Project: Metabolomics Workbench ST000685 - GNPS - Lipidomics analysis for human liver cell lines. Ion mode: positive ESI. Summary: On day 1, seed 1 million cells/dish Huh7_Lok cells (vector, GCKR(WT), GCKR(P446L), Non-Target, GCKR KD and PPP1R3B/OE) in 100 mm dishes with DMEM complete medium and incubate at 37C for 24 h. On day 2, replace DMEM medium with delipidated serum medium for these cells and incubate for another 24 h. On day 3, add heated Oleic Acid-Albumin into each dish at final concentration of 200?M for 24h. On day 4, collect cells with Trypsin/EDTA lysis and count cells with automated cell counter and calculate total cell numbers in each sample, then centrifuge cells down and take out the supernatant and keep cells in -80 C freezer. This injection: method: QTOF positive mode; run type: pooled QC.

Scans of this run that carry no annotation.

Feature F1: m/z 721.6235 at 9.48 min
{"moz": [59.0611, 59.0672, 95.0846, 183.1733, 184.0725, 211.2032, 397.2719, 434.2649, 439.3805, 451.2222, 465.3956, 467.4086, 469.2053, 493.4289, 495.4470, 521.4592, 549.4892, 580.5369, 595.3451, 639.4977, 704.5493, 717.6058, 719.2916, 721.6312], "height": [1, 2, 1, 2, 2, 1, 8, 1, 14, 8, 4, 4, 2, 3, 3, 16, 6, 10, 6, 1, 1, 7, 2, 100]}

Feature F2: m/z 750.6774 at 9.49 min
{"moz": [88.1125, 439.3823, 451.3793, 453.3969, 463.3797, 465.3934, 477.3925, 479.4098, 491.4118, 493.4216, 505.4214, 507.4436, 521.4578, 533.4600, 535.4717, 543.4391, 549.4877, 551.5025, 561.5055, 563.5027, 577.5222, 591.5402, 609.5223, 701.7050, 715.6474, 733.5892, 743.6176, 750.6672], "height": [10, 3, 7, 2, 2, 3, 9, 6, 5, 4, 2, 3, 2, 2, 2, 3, 27, 2, 2, 3, 2, 3, 2, 2, 2, 2, 17, 100]}

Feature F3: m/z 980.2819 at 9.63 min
{"moz": [147.0638, 207.0309, 221.0845, 225.0426, 239.0953, 281.0522, 295.1042, 299.0622, 341.0191, 355.0714, 359.0284, 369.1242, 400.9885, 415.0392, 429.0916, 489.0609, 503.1105, 963.2612, 980.2886], "height": [1, 1, 4, 1, 1, 8, 2, 2, 4, 10, 1, 1, 1, 3, 15, 1, 13, 2, 100]}

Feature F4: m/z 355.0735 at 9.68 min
{"moz": [73.0454, 119.0836, 165.0692, 166.0757, 234.8990, 234.9206, 243.0563, 250.9636, 252.9349, 265.0668, 267.0001, 267.0160, 268.9857, 285.0082, 294.9199, 295.1964, 313.2104, 355.0702], "height": [4, 2, 10, 10, 6, 6, 12, 6, 6, 13, 73, 10, 6, 23, 10, 3, 10, 100]}

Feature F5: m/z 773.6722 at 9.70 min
{"moz": [177.1643, 183.1730, 184.0743, 211.2078, 212.1251, 233.2397, 243.2129, 257.2108, 261.2219, 313.2720, 317.2454, 443.3931, 467.4194, 489.4155, 493.4060, 495.4401, 499.4561, 517.4311, 545.4521, 573.4880, 601.5180, 647.5569, 691.5991, 699.7008, 755.6577, 757.7223, 771.0845, 773.6663], "height": [1, 1, 5, 1, 1, 1, 1, 1, 4, 1, 1, 1, 1, 1, 1, 10, 2, 3, 2, 6, 2, 1, 1, 1, 9, 1, 1, 100]}

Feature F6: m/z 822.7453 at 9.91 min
{"moz": [184.0719, 520.4475, 521.4481, 522.4541, 523.4620, 524.4666, 525.4703, 526.4801, 527.4829, 537.4898, 546.4571, 547.4605, 548.4675, 549.4761, 550.4827, 551.4865, 552.5298, 575.4984, 576.4974, 577.5019, 578.5173, 579.5144, 603.5309, 604.5316, 605.5350, 805.7127, 805.7974, 822.7387], "height": [1, 2, 6, 8, 13, 10, 5, 2, 1, 1, 2, 3, 4, 6, 5, 3, 1, 2, 5, 6, 1, 3, 3, 5, 4, 5, 1, 100]}

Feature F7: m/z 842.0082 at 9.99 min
{"moz": [184.0723, 261.2172, 317.2457, 495.4436, 497.4337, 521.4549, 521.4789, 523.4840, 525.4692, 543.5106, 545.4572, 547.4736, 549.4911, 560.5440, 569.4581, 571.4754, 573.4865, 575.5057, 576.5044, 577.5149, 597.4910, 599.5031, 601.5132, 603.5439, 627.5475, 809.6959, 825.7059, 827.7100], "height": [37, 25, 20, 23, 30, 31, 41, 42, 69, 19, 38, 19, 43, 20, 15, 43, 81, 51, 25, 58, 30, 87, 23, 20, 16, 41, 21, 100]}

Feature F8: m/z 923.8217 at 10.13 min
{"moz": [313.2527, 314.2563, 337.2747, 339.2894, 573.4898, 574.4932, 575.5056, 576.5090, 577.5116, 578.5175, 598.4919, 599.5057, 600.5096, 601.5215, 602.5245, 623.5055, 624.5095, 625.5221, 626.5255, 627.5372, 628.5403, 649.5222, 650.5258, 651.5389, 652.5405, 888.7570, 906.7687, 920.8237], "height": [9, 5, 5, 3, 6, 10, 26, 43, 3, 3, 3, 15, 28, 21, 41, 17, 34, 38, 84, 6, 15, 17, 39, 6, 19, 8, 100, 7]}

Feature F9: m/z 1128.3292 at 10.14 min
{"moz": [207.0314, 221.0837, 266.9990, 281.0506, 295.1022, 299.0628, 341.0178, 355.0709, 359.0299, 369.1222, 415.0370, 429.0894, 503.1094, 577.1306, 651.1470, 1111.2990, 1128.3240], "height": [1, 3, 1, 4, 2, 1, 2, 12, 1, 1, 1, 13, 5, 1, 1, 3, 100]}

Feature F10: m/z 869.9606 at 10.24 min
{"moz": [237.2328, 261.2178, 263.2560, 264.2679, 265.2808, 266.2692, 313.2758, 317.2495, 339.2882, 417.3708, 507.4565, 517.4511, 525.4669, 543.4775, 551.5009, 559.4717, 565.5114, 573.4908, 575.5068, 577.5220, 588.6037, 589.6048, 597.4914, 599.5065, 617.5238, 837.7411, 837.7854, 855.7468], "height": [5, 12, 4, 4, 4, 4, 6, 6, 5, 4, 7, 5, 16, 16, 5, 7, 5, 19, 19, 16, 5, 6, 8, 61, 5, 13, 6, 100]}

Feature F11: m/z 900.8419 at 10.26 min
{"moz": [261.2210, 262.2249, 263.2361, 264.2400, 265.2513, 337.2747, 338.2776, 339.2890, 340.2931, 575.5045, 576.5091, 577.5122, 598.4927, 599.5046, 600.5090, 601.5145, 602.5240, 603.5282, 604.5405, 605.5430, 625.5204, 626.5246, 627.5293, 629.5458, 865.7585, 882.7664, 883.7706, 897.8835], "height": [3, 2, 4, 3, 3, 2, 2, 4, 3, 6, 10, 11, 4, 32, 74, 100, 84, 94, 25, 28, 4, 10, 15, 2, 11, 2, 84, 5]}

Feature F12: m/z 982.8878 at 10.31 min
{"moz": [102.1274, 221.0841, 281.0518, 341.0156, 355.0713, 357.0749, 429.0915, 430.0975, 431.0890, 503.1081, 504.1120, 505.1056, 506.1071, 575.4992, 576.5197, 577.5214, 578.5202, 589.5145, 599.5038, 601.5198, 603.5327, 625.5223, 628.5523, 653.5569, 654.5594, 827.7168, 905.6417, 982.8793], "height": [6, 1, 1, 1, 1, 1, 2, 1, 2, 1, 1, 2, 3, 1, 1, 2, 1, 1, 2, 3, 1, 3, 2, 2, 1, 1, 3, 100]}

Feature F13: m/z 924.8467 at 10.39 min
{"moz": [121.1001, 133.0999, 171.1153, 187.1469, 189.1622, 201.1625, 203.1785, 265.2518, 269.2257, 287.2366, 295.2416, 313.2531, 337.2737, 339.2895, 341.3045, 551.4973, 575.5043, 577.5200, 601.5197, 603.5359, 605.5508, 623.5051, 625.5206, 627.5361, 651.5363, 889.7665, 907.7797, 921.8243], "height": [1, 1, 1, 1, 1, 2, 8, 2, 9, 13, 1, 5, 4, 11, 5, 2, 3, 23, 8, 100, 3, 19, 53, 20, 21, 3, 39, 3]}

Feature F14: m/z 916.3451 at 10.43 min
{"moz": [610.8748, 611.8815, 612.8879, 613.8931, 614.8959, 913.3961, 916.3443], "height": [8, 76, 69, 28, 3, 1, 100]}

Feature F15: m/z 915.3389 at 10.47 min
{"moz": [537.4897, 563.5046, 577.5220, 592.5397, 593.5433, 601.5206, 602.5247, 609.8684, 610.8747, 611.8817, 612.8871, 613.8932, 614.8971, 615.5388, 616.5411, 617.5491, 618.5596, 627.5330, 628.5372, 632.6368, 633.5436, 633.6414, 634.6498, 635.6586, 897.8802, 898.7918, 912.3964, 915.3393], "height": [1, 1, 1, 1, 1, 1, 1, 3, 38, 41, 23, 8, 1, 1, 1, 1, 1, 1, 1, 1, 1, 1, 1, 1, 2, 1, 1, 100]}

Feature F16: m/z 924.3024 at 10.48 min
{"moz": [201.1626, 203.1793, 215.1790, 239.2358, 265.2531, 269.2258, 285.2220, 287.2372, 293.2265, 295.2425, 311.2377, 313.2571, 337.2747, 339.2900, 341.3051, 575.5031, 577.5212, 579.5367, 601.5214, 603.5369, 605.5524, 623.5054, 625.5214, 627.5366, 651.5370, 889.7711, 907.7797, 921.8187], "height": [2, 4, 1, 2, 2, 4, 2, 6, 3, 3, 5, 10, 2, 6, 6, 2, 100, 73, 4, 55, 14, 31, 40, 15, 45, 3, 40, 4]}

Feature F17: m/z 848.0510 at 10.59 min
{"moz": [109.1020, 139.1090, 184.0753, 265.2582, 313.2734, 547.4849, 548.4781, 549.4902, 550.4905, 551.5026, 552.5042, 565.5120, 573.5016, 574.4911, 575.5029, 576.5204, 577.5223, 602.5223, 602.5441, 603.5402, 604.5401, 830.7236, 830.7623, 831.7551, 846.0217], "height": [2, 1, 4, 3, 1, 10, 13, 63, 13, 55, 4, 6, 5, 22, 100, 20, 37, 14, 4, 8, 1, 8, 6, 3, 12]}

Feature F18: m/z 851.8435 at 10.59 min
{"moz": [239.2366, 265.2528, 313.2731, 549.4892, 550.4926, 551.5057, 552.5088, 576.6687, 577.5213, 578.5244, 579.5349, 580.5399, 605.5529, 606.5567, 834.7669, 849.0508], "height": [2, 1, 1, 5, 9, 43, 70, 1, 62, 100, 3, 5, 2, 5, 3, 2]}

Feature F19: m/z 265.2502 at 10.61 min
{"moz": [55.0559, 57.0729, 65.0415, 67.0551, 69.0720, 79.0548, 81.0705, 83.0865, 93.0708, 95.0879, 107.0844, 109.1024, 111.0787, 121.0284, 121.1005, 123.1170, 135.1158, 149.0225, 149.1313, 151.1490, 163.1439, 165.1626, 196.9655, 205.0871, 223.9765, 247.2423, 265.2531], "height": [3, 1, 1, 2, 3, 2, 3, 3, 1, 2, 2, 1, 1, 5, 7, 1, 7, 100, 3, 1, 1, 1, 2, 4, 6, 15, 53]}

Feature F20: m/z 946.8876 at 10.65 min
{"moz": [88.1119, 247.2430, 263.2360, 265.2536, 292.2985, 321.2841, 339.2914, 341.3082, 575.5085, 577.5198, 601.5221, 603.5369, 605.5521, 610.8723, 611.8807, 612.8960, 629.5526, 631.5646, 641.9287, 642.6592, 642.9329, 643.9381, 644.9434, 645.9467, 867.7922, 885.7969, 929.9054, 946.8889], "height": [23, 2, 1, 5, 1, 1, 3, 2, 4, 5, 29, 42, 31, 3, 2, 2, 8, 1, 1, 2, 6, 7, 4, 2, 1, 2, 1, 100]}

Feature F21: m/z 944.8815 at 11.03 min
{"moz": [573.4896, 575.5045, 577.5191, 579.5349, 587.5060, 601.5190, 603.5359, 604.5383, 605.5452, 615.5438, 617.5540, 629.5546, 631.5692, 643.5693, 644.5732, 645.5829, 647.5978, 649.6123, 657.5834, 659.5958, 671.5992, 673.6164, 687.6319, 885.7936, 886.7947, 926.9299, 927.8415], "height": [12, 24, 8, 3, 4, 22, 59, 4, 5, 3, 4, 4, 6, 14, 5, 100, 49, 13, 5, 4, 28, 13, 4, 35, 22, 6, 16]}

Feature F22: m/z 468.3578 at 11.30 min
{"moz": [159.0420, 188.0436, 189.0519, 190.0594, 202.0596, 244.1091, 257.1164, 283.1738, 327.1963, 355.2278, 383.2667, 397.2728, 425.2982, 425.3398, 453.3344, 468.3595], "height": [2, 8, 4, 1, 20, 2, 4, 1, 1, 1, 1, 1, 1, 21, 2, 100]}

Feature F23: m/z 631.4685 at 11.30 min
{"moz": [195.0994, 263.1258, 563.4433, 631.4729], "height": [3, 8, 12, 100]}

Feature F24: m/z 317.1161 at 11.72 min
{"moz": [81.0712, 82.9494, 88.1188, 98.9772, 107.9692, 128.9561, 135.0050, 174.0097, 187.1302, 198.9948, 213.1647, 215.0801, 222.8771, 227.1641, 231.1325, 231.9797, 256.1518, 256.9624, 256.9871, 257.0301, 274.9742, 282.2490, 292.9834, 299.1576, 317.1149], "height": [1, 2, 1, 1, 1, 1, 1, 1, 1, 1, 2, 1, 2, 4, 1, 1, 1, 14, 2, 2, 5, 1, 1, 11, 100]}

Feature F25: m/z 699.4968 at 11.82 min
{"moz": [105.0003, 109.1012, 120.9640, 149.0218, 357.2811, 429.2421, 429.3058, 525.2325, 579.5377, 601.5193, 617.5180, 639.1449, 639.8087, 681.6017, 681.6422, 699.4954], "height": [1, 1, 1, 2, 1, 1, 1, 1, 22, 26, 1, 2, 1, 1, 1, 100]}

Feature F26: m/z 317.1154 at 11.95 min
{"moz": [58.0647, 88.1111, 98.9763, 107.0913, 133.1023, 147.0840, 174.0128, 196.9500, 214.9536, 229.0552, 231.9532, 244.0625, 256.8902, 256.9663, 256.9948, 257.0305, 257.0916, 257.0984, 257.2496, 258.2487, 274.9731, 274.9840, 298.8864, 299.1658, 299.1885, 299.2764, 317.1151], "height": [1, 1, 1, 1, 1, 1, 1, 1, 1, 1, 1, 1, 1, 17, 1, 1, 1, 1, 1, 1, 2, 1, 2, 1, 1, 1, 100]}

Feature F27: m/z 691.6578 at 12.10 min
{"moz": [301.1414, 369.3520, 370.3545, 413.2675, 631.8409, 691.6624], "height": [14, 2, 3, 38, 1, 100]}
